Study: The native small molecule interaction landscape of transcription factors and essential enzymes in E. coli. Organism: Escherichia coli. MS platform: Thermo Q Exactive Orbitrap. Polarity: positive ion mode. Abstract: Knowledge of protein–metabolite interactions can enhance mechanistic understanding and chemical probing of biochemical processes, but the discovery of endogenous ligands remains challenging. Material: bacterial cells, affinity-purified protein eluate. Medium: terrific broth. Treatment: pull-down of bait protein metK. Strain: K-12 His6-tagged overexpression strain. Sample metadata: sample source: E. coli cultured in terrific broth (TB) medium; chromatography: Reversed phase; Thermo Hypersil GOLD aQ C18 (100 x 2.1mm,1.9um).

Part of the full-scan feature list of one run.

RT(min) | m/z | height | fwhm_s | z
7.49 | 118.020 | 1.0e5 | 9 | -
7.51 | 235.332 | 4.5e5 | 45 | -
7.51 | 877.776 | 1.3e5 | 121 | -
7.53 | 529.439 | 6.6e7 | 7 | 1
7.53 | 545.433 | 1.8e7 | 7 | 1
7.53 | 561.428 | 1.1e7 | 7 | 1
7.53 | 477.379 | 1.6e6 | 5 | 1
7.53 | 583.410 | 6.2e5 | 8 | 1
7.53 | 493.374 | 5.2e5 | 5 | -
7.53 | 516.315 | 1.8e5 | 14 | -
7.53 | 541.438 | 1.7e5 | 8 | -
7.53 | 425.376 | 1.7e5 | 35 | -
7.53 | 293.243 | 1.4e5 | 18 | -
7.53 | 118.225 | 1.4e5 | 43 | -
7.55 | 450.300 | 1.8e5 | 6 | -
7.55 | 265.363 | 1.2e5 | 24 | -
7.57 | 497.433 | 2.2e6 | 6 | 1
7.57 | 488.441 | 5.0e5 | 5 | -
7.57 | 371.326 | 3.9e5 | 6 | -
7.57 | 453.228 | 8.3e4 | 8 | -
7.61 | 516.331 | 7.9e6 | 5 | 1
7.61 | 532.326 | 2.2e6 | 5 | 1
7.61 | 554.307 | 8.6e5 | 5 | -
7.61 | 437.192 | 6.0e5 | 5 | -
7.65 | 733.558 | 7.4e5 | 5 | -
7.65 | 120.132 | 8.8e4 | 8 | -
7.67 | 543.454 | 1.4e7 | 7 | 1
7.67 | 559.449 | 3.8e6 | 7 | 1
7.67 | 575.444 | 3.5e6 | 7 | 1
7.67 | 118.156 | 7.3e5 | 7 | -
7.67 | 141.102 | 1.5e5 | 76 | -
7.69 | 597.425 | 2.2e5 | 7 | -
7.71 | 121.130 | 1.3e5 | 14 | -
7.71 | 155.154 | 1.2e5 | 7 | -
7.73 | 546.454 | 1.9e5 | 6 | -
7.73 | 405.277 | 1.1e5 | 24 | -
7.73 | 118.076 | 9.7e4 | 14 | -
7.75 | 541.460 | 3.9e6 | 5 | 1
7.75 | 573.449 | 9.0e5 | 5 | -
7.75 | 117.986 | 1.5e5 | 54 | -
7.77 | 503.386 | 1.0e5 | 12 | -
7.79 | 258.223 | 5.7e5 | 43 | -
7.79 | 118.090 | 5.4e5 | 10 | -
7.79 | 118.152 | 1.6e5 | 22 | -
7.81 | 677.536 | 1.2e6 | 6 | -
7.81 | 710.530 | 3.9e5 | 6 | -
7.83 | 585.486 | 2.5e6 | 5 | 1
7.83 | 617.476 | 7.1e5 | 5 | -
7.83 | 601.481 | 6.0e5 | 5 | -
7.83 | 693.531 | 5.7e5 | 5 | -
7.83 | 235.143 | 4.9e5 | 19 | -
7.83 | 523.374 | 2.6e5 | 14 | -
7.83 | 258.216 | 1.4e5 | 37 | -
7.83 | 164.143 | 1.0e5 | 13 | -
7.85 | 242.283 | 1.0e7 | 12 | 1
7.85 | 105.138 | 1.2e5 | 70 | -
7.87 | 525.465 | 9.8e5 | 5 | -
7.89 | 629.512 | 1.2e6 | 4 | -
7.89 | 203.243 | 1.4e5 | 36 | -
7.91 | 257.219 | 3.7e6 | 45 | -
7.91 | 118.087 | 7.1e5 | 13 | -
7.93 | 235.334 | 5.9e5 | 30 | -
7.93 | 673.538 | 5.1e5 | 5 | -
7.93 | 232.087 | 2.1e5 | 13 | -
7.93 | 292.274 | 2.0e5 | 19 | -
7.95 | 238.245 | 3.1e5 | 26 | -
7.97 | 518.407 | 1.3e5 | 7 | -
8.03 | 235.138 | 3.3e5 | 17 | -
8.11 | 516.472 | 3.9e5 | 4 | -
8.13 | 642.399 | 3.0e5 | 5 | -
8.15 | 118.158 | 6.2e5 | 10 | -
8.17 | 155.154 | 1.1e5 | 15 | -
8.19 | 353.207 | 1.6e5 | 36 | -
8.20 | 279.264 | 3.9e5 | 101 | -
8.22 | 118.158 | 6.6e5 | 5 | -
8.22 | 118.020 | 1.6e5 | 33 | -
8.22 | 329.246 | 1.1e5 | 15 | -
8.22 | 105.138 | 8.4e4 | 5 | -
8.24 | 118.089 | 9.9e5 | 12 | -
8.24 | 612.503 | 5.6e5 | 5 | -
8.24 | 450.319 | 1.3e5 | 20 | -
8.24 | 182.190 | 1.2e5 | 8 | -
8.26 | 487.392 | 3.1e5 | 21 | -
8.26 | 118.091 | 2.6e5 | 11 | -
8.26 | 118.225 | 1.6e5 | 17 | -
8.28 | 244.290 | 6.4e5 | 17 | -
8.30 | 792.581 | 4.9e5 | 6 | -
8.30 | 836.607 | 3.9e5 | 6 | -
8.30 | 808.576 | 2.7e5 | 6 | -
8.30 | 625.553 | 2.5e5 | 9 | -
8.32 | 748.555 | 6.3e5 | 7 | 1
8.32 | 720.523 | 4.1e5 | 5 | 1
8.32 | 534.400 | 2.3e5 | 23 | -
8.32 | 390.285 | 1.4e5 | 8 | -
8.32 | 488.396 | 1.3e5 | 8 | -
8.32 | 121.130 | 1.1e5 | 18 | -
8.34 | 242.283 | 5.0e7 | 19 | 1
8.34 | 660.503 | 8.5e5 | 6 | 1
8.34 | 704.529 | 8.3e5 | 6 | -
8.34 | 676.498 | 5.3e5 | 6 | 1
